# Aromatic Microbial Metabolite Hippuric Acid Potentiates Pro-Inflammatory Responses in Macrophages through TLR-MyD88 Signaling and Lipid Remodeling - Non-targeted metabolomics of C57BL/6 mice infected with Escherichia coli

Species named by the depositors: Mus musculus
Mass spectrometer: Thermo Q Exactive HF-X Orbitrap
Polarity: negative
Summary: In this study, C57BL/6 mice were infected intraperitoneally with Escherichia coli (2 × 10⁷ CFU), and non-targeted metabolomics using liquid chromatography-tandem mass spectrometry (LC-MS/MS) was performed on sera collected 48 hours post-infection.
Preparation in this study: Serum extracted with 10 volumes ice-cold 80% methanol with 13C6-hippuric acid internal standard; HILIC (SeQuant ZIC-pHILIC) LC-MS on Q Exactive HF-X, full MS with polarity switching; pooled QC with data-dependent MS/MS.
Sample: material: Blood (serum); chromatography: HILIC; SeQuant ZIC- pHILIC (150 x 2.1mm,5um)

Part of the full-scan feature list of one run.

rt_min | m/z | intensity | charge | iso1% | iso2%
1.39 | 269.1760 | 1.3e5 | - | - | -
1.39 | 163.1234 | 1.3e5 | - | - | -
1.39 | 709.4080 | 1.2e5 | - | - | -
1.39 | 298.0467 | 9.9e4 | - | - | -
1.39 | 255.1604 | 9.8e4 | - | - | -
1.39 | 299.0827 | 9.2e4 | - | - | -
1.41 | 213.1497 | 4.9e5 | - | - | -
1.41 | 297.0472 | 4.6e5 | - | - | -
1.41 | 291.1966 | 2.2e5 | - | - | -
1.41 | 565.3500 | 1.4e5 | - | - | -
1.41 | 313.2024 | 1.2e5 | - | - | -
1.41 | 343.2490 | 1.0e5 | - | - | -
1.43 | 165.0408 | 3.3e6 | 1 | 4 | -
1.43 | 221.0820 | 1.1e6 | 1 | 11 | -
1.43 | 419.2935 | 8.8e5 | 1 | 23 | -
1.43 | 449.3041 | 6.7e5 | 1 | 26 | -
1.43 | 336.3274 | 1.8e5 | - | - | -
1.43 | 241.1446 | 1.8e5 | - | - | -
1.43 | 273.1345 | 1.4e5 | - | - | -
1.43 | 283.1552 | 1.3e5 | - | - | -
1.43 | 93.5623 | 1.2e5 | - | - | -
1.43 | 93.5632 | 1.0e5 | - | - | -
1.45 | 129.0921 | 3.4e6 | - | - | -
1.45 | 239.0598 | 2.7e6 | 1 | 6 | 8
1.45 | 435.2502 | 1.7e6 | 1 | 22 | 4
1.45 | 240.0593 | 4.2e5 | - | - | -
1.45 | 149.0095 | 3.8e5 | - | - | -
1.45 | 224.0280 | 2.9e5 | - | - | -
1.45 | 436.2453 | 2.6e5 | - | - | -
1.45 | 199.1340 | 2.3e5 | - | - | -
1.45 | 282.2803 | 1.7e5 | - | - | -
1.45 | 301.1659 | 1.7e5 | - | - | -
1.45 | 259.1188 | 1.2e5 | - | - | -
1.45 | 215.1652 | 9.7e4 | - | - | -
1.47 | 223.0284 | 1.9e6 | 1 | 5 | 9
1.49 | 343.2127 | 1.1e5 | - | - | -
1.51 | 256.2364 | 3.3e6 | - | - | -
1.51 | 271.1554 | 1.1e5 | - | - | -
1.53 | 299.0264 | 1.4e5 | - | - | -
1.53 | 269.1395 | 1.3e5 | - | - | -
1.54 | 93.0013 | 1.1e6 | - | - | -
1.56 | 129.0920 | 3.5e6 | - | - | -
1.56 | 115.0400 | 1.0e6 | 1 | 6 | -
1.56 | 242.1763 | 2.6e5 | - | - | -
1.56 | 149.1077 | 9.7e4 | - | - | -
1.56 | 197.1183 | 9.2e4 | - | - | -
1.58 | 87.0451 | 5.1e6 | - | - | -
1.58 | 112.9855 | 3.5e6 | - | - | -
1.58 | 89.0244 | 1.7e6 | - | - | -
1.58 | 205.1598 | 7.5e5 | 1 | 19 | -
1.58 | 225.1133 | 1.2e5 | - | - | -
1.62 | 285.1344 | 1.1e5 | - | - | -
1.62 | 151.0764 | 1.1e5 | - | - | -
1.64 | 227.1290 | 2.0e5 | - | - | -
1.64 | 257.1395 | 1.3e5 | - | - | -
1.66 | 87.0451 | 5.2e6 | - | - | -
1.66 | 285.2071 | 1.4e5 | - | - | -
1.66 | 482.2163 | 1.1e5 | - | - | -
1.66 | 437.2406 | 1.1e5 | - | - | -
1.68 | 142.0999 | 1.2e5 | - | - | -
1.68 | 229.1081 | 1.2e5 | - | - | -
1.69 | 299.1499 | 1.4e5 | - | - | -
1.71 | 87.0452 | 4.9e6 | - | - | -
1.71 | 163.1128 | 9.8e5 | - | - | -
1.71 | 255.1239 | 1.2e5 | - | - | -
1.71 | 255.0877 | 1.1e5 | - | - | -
1.71 | 109.0294 | 1.0e5 | - | - | -
1.73 | 219.1755 | 5.1e6 | - | - | -
1.73 | 171.1391 | 3.2e6 | - | - | -
1.73 | 75.0087 | 1.9e6 | - | - | -
1.73 | 155.0713 | 5.9e5 | - | - | -
1.73 | 74.9907 | 3.8e5 | - | - | -
1.73 | 211.0976 | 1.5e5 | - | - | -
1.73 | 213.1133 | 1.1e5 | - | - | -
1.73 | 91.0233 | 1.1e5 | - | - | -
1.75 | 105.0377 | 1.9e5 | - | - | -
1.77 | 112.9856 | 3.4e6 | - | - | -
1.77 | 99.0451 | 6.0e5 | - | - | -
1.79 | 185.0819 | 4.8e5 | - | - | -
1.79 | 407.0070 | 4.0e5 | - | - | -
1.79 | 199.0976 | 2.9e5 | - | - | -
1.79 | 241.1082 | 2.6e5 | - | - | -
1.79 | 201.1133 | 1.3e5 | - | - | -
1.79 | 137.0607 | 1.1e5 | - | - | -
1.79 | 317.1606 | 9.8e4 | - | - | -
1.81 | 76.9700 | 6.5e5 | - | - | -
1.81 | 199.0071 | 9.8e4 | - | - | -
1.81 | 197.0819 | 9.6e4 | - | - | -
1.83 | 300.1817 | 3.2e5 | - | - | -
1.83 | 203.0925 | 3.1e5 | - | - | -
1.83 | 243.1238 | 1.6e5 | - | - | -
1.83 | 167.0713 | 1.1e5 | - | - | -
1.85 | 173.0819 | 1.3e5 | - | - | -
1.85 | 122.0247 | 9.2e4 | - | - | -
1.86 | 112.9856 | 3.4e6 | - | - | -
1.86 | 171.1390 | 3.2e6 | - | - | -
1.86 | 254.1163 | 1.8e5 | - | - | -
1.86 | 225.0077 | 1.5e5 | - | - | -
1.86 | 226.9880 | 1.4e5 | - | - | -
1.88 | 91.0232 | 1.1e5 | - | - | -
1.90 | 183.0662 | 1.7e6 | - | - | -
1.90 | 139.0763 | 3.5e5 | - | - | -
1.92 | 135.0451 | 1.9e6 | 1 | 8 | -
1.92 | 110.0247 | 9.2e4 | - | - | -
1.94 | 87.0451 | 5.3e6 | - | - | -
1.94 | 237.1246 | 4.5e6 | - | - | -
1.94 | 190.1449 | 3.5e5 | - | - | -
1.94 | 245.1031 | 2.4e5 | - | - | -
1.96 | 159.0662 | 6.6e5 | - | - | -
1.96 | 157.0506 | 4.0e5 | - | - | -
1.96 | 97.0658 | 3.7e5 | - | - | -
1.96 | 215.0926 | 3.4e5 | - | - | -
1.96 | 128.0842 | 2.0e5 | - | - | -
1.96 | 193.1081 | 1.9e5 | - | - | -
1.96 | 231.0874 | 1.8e5 | - | - | -
1.96 | 257.1759 | 1.7e5 | - | - | -
1.96 | 217.1081 | 1.5e5 | - | - | -
1.96 | 141.0557 | 1.5e5 | - | - | -
1.96 | 213.0769 | 1.3e5 | - | - | -
1.96 | 199.0612 | 1.2e5 | - | - | -
1.96 | 185.0455 | 1.1e5 | - | - | -
1.96 | 257.1032 | 9.9e4 | - | - | -
1.98 | 85.0295 | 4.1e6 | 1 | 3 | -
1.98 | 183.0679 | 2.2e6 | - | - | -
1.98 | 89.0244 | 1.9e6 | - | - | -
1.98 | 115.0400 | 1.4e6 | - | - | -
1.98 | 117.0556 | 8.1e5 | - | - | -
1.98 | 179.0115 | 7.2e5 | - | - | -
1.98 | 173.0455 | 6.2e5 | - | - | -
1.98 | 156.0666 | 5.7e5 | - | - | -
1.98 | 316.1402 | 5.5e5 | - | - | -
1.98 | 170.0823 | 5.3e5 | - | - | -
1.98 | 395.1591 | 5.2e5 | - | - | -
1.98 | 296.1140 | 4.3e5 | - | - | -
1.98 | 143.0349 | 3.9e5 | - | - | -
1.98 | 174.9564 | 3.7e5 | - | - | -
1.98 | 194.0492 | 3.6e5 | - | - | -
1.98 | 125.0546 | 3.2e5 | - | - | -
1.98 | 201.0768 | 3.2e5 | - | - | -
1.98 | 172.0978 | 2.8e5 | - | - | -
1.98 | 187.0611 | 2.7e5 | - | - | -
1.98 | 206.0530 | 2.7e5 | - | - | -
1.98 | 185.0681 | 2.2e5 | - | - | -
1.98 | 226.1086 | 2.2e5 | - | - | -
1.98 | 178.0509 | 2.0e5 | - | - | -
1.98 | 240.1243 | 1.8e5 | - | - | -
1.98 | 243.1602 | 1.8e5 | - | - | -
1.98 | 135.0121 | 1.7e5 | - | - | -
1.98 | 233.1031 | 1.6e5 | - | - | -
1.98 | 158.0822 | 1.5e5 | - | - | -
1.98 | 373.1146 | 1.5e5 | - | - | -
1.98 | 229.0717 | 1.5e5 | - | - | -
1.98 | 243.0875 | 1.4e5 | - | - | -
1.98 | 271.1188 | 1.4e5 | - | - | -
1.98 | 312.1453 | 1.3e5 | - | - | -
1.98 | 178.0542 | 1.2e5 | - | - | -
1.98 | 223.1088 | 1.0e5 | - | - | -
1.98 | 169.0507 | 9.9e4 | - | - | -
2.00 | 73.0295 | 4.5e6 | - | - | -
2.00 | 75.0087 | 4.1e6 | - | - | -
2.00 | 78.9590 | 2.4e5 | - | - | -
2.00 | 310.1297 | 2.1e5 | - | - | -
2.00 | 136.9913 | 9.3e4 | - | - | -
2.01 | 169.0982 | 2.5e6 | 1 | 8 | -
2.01 | 170.9969 | 2.0e6 | - | - | -
2.01 | 174.9566 | 1.3e6 | - | - | -
2.01 | 96.9697 | 9.8e5 | - | - | -
2.01 | 188.0928 | 8.7e5 | 1 | 10 | -
2.01 | 102.0560 | 7.6e5 | - | - | -
2.01 | 358.0365 | 4.8e5 | - | - | -
2.01 | 128.0352 | 4.1e5 | - | - | -
2.01 | 244.1190 | 3.9e5 | - | - | -
2.01 | 147.0298 | 2.9e5 | - | - | -
2.01 | 156.9460 | 2.7e5 | - | - | -
2.01 | 237.0915 | 2.6e5 | - | - | -
2.01 | 123.9019 | 2.4e5 | - | - | -
2.01 | 123.0216 | 2.0e5 | - | - | -
2.01 | 184.0619 | 2.0e5 | - | - | -
2.01 | 105.9358 | 1.6e5 | - | - | -
2.01 | 251.0596 | 1.6e5 | - | - | -
2.01 | 146.0458 | 1.3e5 | - | - | -
2.01 | 125.9002 | 1.3e5 | - | - | -
2.01 | 234.9237 | 1.0e5 | - | - | -
2.03 | 242.1035 | 3.7e5 | - | - | -
2.03 | 140.0716 | 2.6e5 | - | - | -
2.03 | 343.0635 | 2.2e5 | - | - | -
2.03 | 96.9600 | 1.7e5 | - | - | -
2.03 | 110.9756 | 1.6e5 | - | - | -
2.03 | 308.0575 | 1.4e5 | - | - | -
2.03 | 215.0562 | 1.3e5 | - | - | -
2.03 | 161.0455 | 1.2e5 | - | - | -
2.03 | 192.1030 | 1.0e5 | - | - | -
2.05 | 137.9865 | 5.0e5 | - | - | -
2.05 | 189.0768 | 2.9e5 | - | - | -
2.07 | 170.9968 | 2.0e6 | - | - | -
2.07 | 84.0091 | 1.8e6 | 1 | 5 | -
2.07 | 154.0370 | 4.8e5 | - | - | -
2.07 | 95.9760 | 1.6e5 | - | - | -
2.07 | 79.9573 | 1.3e5 | - | - | -
2.07 | 172.9926 | 1.1e5 | - | - | -
